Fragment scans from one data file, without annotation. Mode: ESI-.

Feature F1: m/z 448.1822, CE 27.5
strong (>30%): 61.9883
medium (5-30%): 125.0244 259.0611 269.0453 287.0564
weak (<5%): 151.0034

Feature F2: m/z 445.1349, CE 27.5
strong (>30%): 89.0245 125.0244 169.0141 445.1400
medium (5-30%): 59.0138 71.0138 85.0293 101.0243 113.0244 122.0374 123.0088 123.0454 133.0508 151.0036 151.0401 161.0457 211.0248 271.0457

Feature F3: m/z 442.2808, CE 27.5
strong (>30%): 61.9883

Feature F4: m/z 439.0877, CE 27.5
strong (>30%): 78.9590 96.9600 96.9695

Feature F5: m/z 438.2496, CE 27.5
strong (>30%): 61.9883

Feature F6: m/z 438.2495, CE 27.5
strong (>30%): 61.9883

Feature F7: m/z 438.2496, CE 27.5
strong (>30%): 61.9883
medium (5-30%): 69.2090
weak (<5%): 69.2132

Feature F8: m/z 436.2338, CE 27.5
strong (>30%): 61.9883 152.9959
medium (5-30%): 58.0836 78.9589 118.1596 153.9992 228.9906 313.0315 324.6880

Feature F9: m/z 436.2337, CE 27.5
strong (>30%): 61.9883

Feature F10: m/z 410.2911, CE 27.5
strong (>30%): 61.9882 70.0528
medium (5-30%): 52.2500 60.1823 122.7583 272.5008 327.9836

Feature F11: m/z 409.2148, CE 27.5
strong (>30%): 355.2274 381.2425
medium (5-30%): 78.9588 122.0371 135.0449 136.0159 136.0530 149.0606 259.1693 353.2486 356.2317
weak (<5%): 59.0137 108.0216 152.9959 287.1635 325.1827 337.2141 382.2467

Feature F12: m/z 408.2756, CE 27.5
strong (>30%): 52.4691 70.9257 134.3553 155.9620 168.3535

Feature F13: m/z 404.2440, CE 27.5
strong (>30%): 61.9883
medium (5-30%): 69.4638 82.9459 125.5029

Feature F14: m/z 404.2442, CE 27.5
strong (>30%): 61.9885 69.9112
medium (5-30%): 57.0362 69.8870 88.9598 380.2761

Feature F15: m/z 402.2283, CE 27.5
strong (>30%): 61.9881 69.4894 69.4937 73.1561 388.2077
medium (5-30%): 64.7181 209.6755 213.7373

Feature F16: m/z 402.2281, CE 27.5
strong (>30%): 80.9357 94.9195 152.0282 210.0685 319.7607 358.0661

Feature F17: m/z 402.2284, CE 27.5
strong (>30%): 61.9884 69.5171 69.5212
medium (5-30%): 54.1384 55.8684 57.4226 83.2093 104.2676 144.4625 178.5395 180.1944 342.6854

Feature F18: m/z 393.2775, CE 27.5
strong (>30%): 53.0200 60.0480 79.0816 158.8528 177.0900 238.0234 253.2375 312.8975

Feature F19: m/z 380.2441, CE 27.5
strong (>30%): 96.9600
medium (5-30%): 61.9883 99.0149 172.0339

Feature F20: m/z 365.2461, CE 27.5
strong (>30%): 59.0138 61.9883 150.0474 183.8619 264.1757

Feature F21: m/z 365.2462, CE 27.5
strong (>30%): 59.0138 69.2784 69.2826
medium (5-30%): 206.4571 283.2637

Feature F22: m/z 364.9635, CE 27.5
strong (>30%): 61.9883 222.9520
medium (5-30%): 180.9415
weak (<5%): 59.0137 206.9743

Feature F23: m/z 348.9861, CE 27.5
strong (>30%): 61.9883 206.9744
medium (5-30%): 207.9755

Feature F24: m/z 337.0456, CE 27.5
strong (>30%): 183.0298 184.0332 185.0346
medium (5-30%): 168.0065 170.0108
weak (<5%): 111.0092 124.0168 139.0038 140.0121 186.0376

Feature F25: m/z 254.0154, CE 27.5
strong (>30%): 61.9883
medium (5-30%): 59.0138 89.0066 167.0380
weak (<5%): 74.9909 87.0085 149.0277

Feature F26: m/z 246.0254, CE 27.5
strong (>30%): 190.0265 191.0351 219.0299
medium (5-30%): 61.9883 78.9591 96.9696 107.0503 119.0503 133.0298 135.0454 145.0295 147.0449 163.0399 173.0250 175.0398 183.0306 203.0355 218.0208

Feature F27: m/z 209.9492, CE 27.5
strong (>30%): 61.9883
medium (5-30%): 209.9492

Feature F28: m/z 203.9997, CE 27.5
strong (>30%): 61.9883
weak (<5%): 59.0138

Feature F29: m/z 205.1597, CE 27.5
strong (>30%): 205.1596
weak (<5%): 189.1283

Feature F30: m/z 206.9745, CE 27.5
strong (>30%): 61.9883
medium (5-30%): 206.9744

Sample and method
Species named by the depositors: Toxicodendron succedaneum
MS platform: Q Exactive
Data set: Reference metabolome of Toxicodendron succedaneum, several tissues, redundant spectra removed
